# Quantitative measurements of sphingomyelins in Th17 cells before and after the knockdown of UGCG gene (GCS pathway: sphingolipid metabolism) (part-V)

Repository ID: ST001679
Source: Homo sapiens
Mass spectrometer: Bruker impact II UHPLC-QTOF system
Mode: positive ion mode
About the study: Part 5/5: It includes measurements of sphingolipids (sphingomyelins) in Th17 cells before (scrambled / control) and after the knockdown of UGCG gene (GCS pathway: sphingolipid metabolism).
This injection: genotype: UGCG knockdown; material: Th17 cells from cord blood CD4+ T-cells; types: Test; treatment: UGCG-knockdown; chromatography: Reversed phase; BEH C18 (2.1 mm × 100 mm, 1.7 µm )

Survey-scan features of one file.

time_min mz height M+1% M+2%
8.02 798.663 2.4e3 38 -
8.02 865.663 2.4e3 82 -
8.02 573.485 1.1e3 - -
8.03 891.668 2.9e3 55 -
8.03 521.526 1.4e3 48 -
8.03 457.269 7.4e2 - -
8.03 716.433 6.9e2 - -
8.04 870.738 1.8e3 80 34
8.04 511.144 1.8e3 - -
8.04 844.734 1.3e3 85 -
8.04 405.348 1.2e3 - -
8.04 839.600 9.8e2 - -
8.04 838.602 7.8e2 - -
8.04 621.463 7.3e2 - -
8.04 797.659 4.4e3 - -
8.04 258.277 1.1e3 - -
8.04 293.015 8.3e2 - -
8.04 941.796 7.9e2 - -
8.04 704.511 7.8e2 - -
8.04 565.397 7.5e2 - -
8.04 725.552 7.0e2 - -
8.05 811.582 3.7e3 49 66
8.05 719.520 1.8e3 58 -
8.05 275.256 9.7e2 - -
8.05 906.681 8.9e2 - -
8.05 804.485 7.3e2 - -
8.06 660.662 9.0e2 - -
8.07 371.257 1.2e3 - -
8.07 885.753 8.2e2 - -
8.07 711.529 7.8e2 - -
8.07 840.406 7.1e2 - -
8.07 892.536 7.1e2 - -
8.08 738.548 8.8e2 - -
8.08 971.722 8.8e2 - -
8.08 710.698 7.8e2 - -
8.08 710.549 7.0e2 - -
8.09 841.405 9.9e2 - -
8.09 243.286 9.4e2 - -
8.09 782.714 9.3e2 - -
8.09 677.542 9.0e2 - -
8.09 725.521 8.8e2 - -
8.09 289.037 8.5e2 - -
8.10 707.547 3.2e3 53 54
8.10 288.057 3.1e3 - -
8.10 905.679 1.4e3 - -
8.10 826.594 7.8e2 75 -
8.11 307.032 3.1e3 - -
8.11 528.171 1.8e3 29 -
8.11 604.599 1.0e3 - -
8.11 571.457 9.4e2 - -
8.11 733.610 7.0e2 - -
8.13 733.535 1.4e3 - -
8.13 884.750 9.0e2 - -
8.14 563.536 1.1e3 - -
8.14 385.343 9.6e2 - -
8.14 593.439 9.3e2 - -
8.14 615.483 8.7e2 - -
8.14 769.572 8.1e2 - -
8.15 828.651 2.5e3 - -
8.15 729.633 2.2e3 53 -
8.15 768.398 2.2e3 - -
8.15 760.641 9.3e2 - -
8.15 297.238 9.1e2 - -
8.15 586.223 7.3e2 - -
8.15 746.611 2.8e3 - -
8.15 832.733 1.4e3 61 -
8.15 471.205 9.1e2 - -
8.15 857.378 8.7e2 - -
8.15 1142.355 8.4e2 86 -
8.15 724.679 8.3e2 - -
8.15 786.661 7.4e2 - -
8.16 853.663 2.2e3 51 27
8.16 561.557 1.7e3 42 -
8.16 747.548 1.7e3 - -
8.16 623.478 1.6e3 48 53
8.16 578.584 1.4e3 40 -
8.16 700.624 1.2e3 65 -
8.16 325.318 7.1e2 - -
8.17 721.554 2.5e3 52 26
8.17 683.597 1.6e3 62 -
8.17 745.520 1.6e3 62 -
8.17 727.541 9.4e2 - -
8.17 748.542 8.7e2 - -
8.17 457.307 7.1e2 - -
8.18 705.580 2.9e3 36 -
8.18 806.719 2.6e3 74 26
8.18 679.538 1.7e3 - -
8.18 439.378 1.7e3 - -
8.18 759.637 1.5e3 - -
8.18 680.542 1.4e3 - -
8.18 785.657 1.3e3 - -
8.18 811.673 1.3e3 - -
8.18 355.260 7.1e2 - -
8.19 537.521 4.6e3 41 -
8.19 801.632 4.5e3 54 -
8.19 827.648 4.4e3 - -
8.19 775.617 3.5e3 56 24
8.19 780.703 3.1e3 53 -
8.19 903.734 2.4e3 64 28
8.19 754.688 2.3e3 59 -
8.19 453.427 1.1e3 - -
8.19 943.675 1.1e3 57 -
8.19 784.582 1.1e3 - -
8.19 680.688 9.6e2 - -
8.19 698.661 9.0e2 - -
8.19 732.719 8.3e2 - -
8.19 945.715 7.0e2 - -
8.20 658.609 1.9e3 55 -
8.20 552.569 1.5e3 - -
8.20 597.463 1.1e3 - -
8.20 754.407 6.9e2 - -
8.21 724.714 2.0e3 54 -
8.21 877.721 1.8e3 - -
8.21 419.313 8.5e2 - -
8.21 872.765 4.7e3 79 25
8.21 576.503 1.0e3 - -
8.21 733.609 8.2e2 - -
8.22 535.541 2.8e3 46 -
8.22 290.055 1.9e3 - -
8.22 761.574 1.3e3 - -
8.22 515.410 8.1e2 - -
8.22 599.461 7.0e2 - -
8.23 601.516 1.6e3 48 -
8.23 917.660 1.4e3 53 -
8.23 573.486 1.3e3 56 -
8.23 769.401 1.3e3 - -
8.23 599.502 1.3e3 - -
8.23 878.724 1.2e3 - -
8.23 446.153 7.5e2 - -
8.23 825.767 6.9e2 - -
8.23 492.399 6.8e2 - -
8.24 509.526 3.6e3 43 -
8.24 851.705 3.1e3 61 -
8.24 575.500 3.0e3 - -
8.24 867.631 1.7e3 - -
8.24 526.552 1.5e3 39 -
8.24 521.326 9.4e2 - -
8.24 257.246 8.2e2 - -
8.24 548.473 7.9e2 - -
8.25 891.645 1.8e3 56 66
8.25 484.382 8.3e2 - -
8.25 521.454 7.6e2 - -
8.25 625.516 7.2e2 - -
8.26 761.587 1.3e3 - -
8.26 659.479 9.8e2 - -
8.26 754.723 7.1e2 - -
8.26 912.779 6.8e2 - -
8.27 865.629 2.8e3 66 -
8.27 547.471 1.6e3 - -
8.27 839.614 3.4e3 69 -
8.27 868.634 1.0e3 - -
8.27 371.315 7.3e2 - -
8.27 431.238 7.2e2 - -
8.28 346.152 9.8e2 - -
8.28 412.196 7.7e2 - -
8.29 767.402 2.2e3 - -
8.29 451.220 8.8e2 - -
8.29 819.656 8.5e2 - -
8.30 289.059 7.0e2 - -
8.31 549.557 1.6e3 43 -
8.32 764.602 7.4e2 - -
8.32 969.827 1.6e3 58 -
8.33 738.730 1.1e3 - -
8.33 228.267 8.4e2 - -
8.33 523.542 7.7e2 - -
8.35 948.734 1.1e3 - -
8.35 284.329 8.1e2 - -
8.36 927.798 9.6e2 - -
8.36 819.787 8.6e2 - -
8.36 857.743 8.3e2 - -
8.37 737.577 1.5e3 44 -
8.37 736.577 1.5e3 - -
8.37 860.765 1.3e3 - -
8.37 457.309 7.0e2 - -
8.37 659.510 6.8e2 - -
8.37 412.070 2.2e3 - -
8.37 790.592 1.2e3 - -
8.37 789.675 8.9e2 - -
8.37 681.491 8.4e2 - -
8.37 535.333 6.8e2 - -
8.38 881.694 1.8e3 64 29
8.38 926.801 1.3e3 - -
8.38 442.336 7.5e2 - -
8.38 628.375 7.1e2 - -
8.38 565.398 7.1e2 - -
8.38 760.460 7.0e2 - -
8.39 229.892 3.4e3 - -
8.39 947.729 1.6e3 - -
8.39 839.705 1.2e3 68 -
8.39 861.767 8.9e2 - -
8.39 609.379 7.4e2 - -
8.39 853.629 7.3e2 - -
8.39 748.540 7.0e2 - -
8.40 834.750 4.1e3 53 -
8.40 813.688 2.2e3 61 -
8.40 589.588 1.3e3 - -
8.40 651.510 1.2e3 - -
8.41 905.751 4.0e3 62 29
8.41 945.691 1.7e3 62 -
8.41 927.807 7.4e2 - -
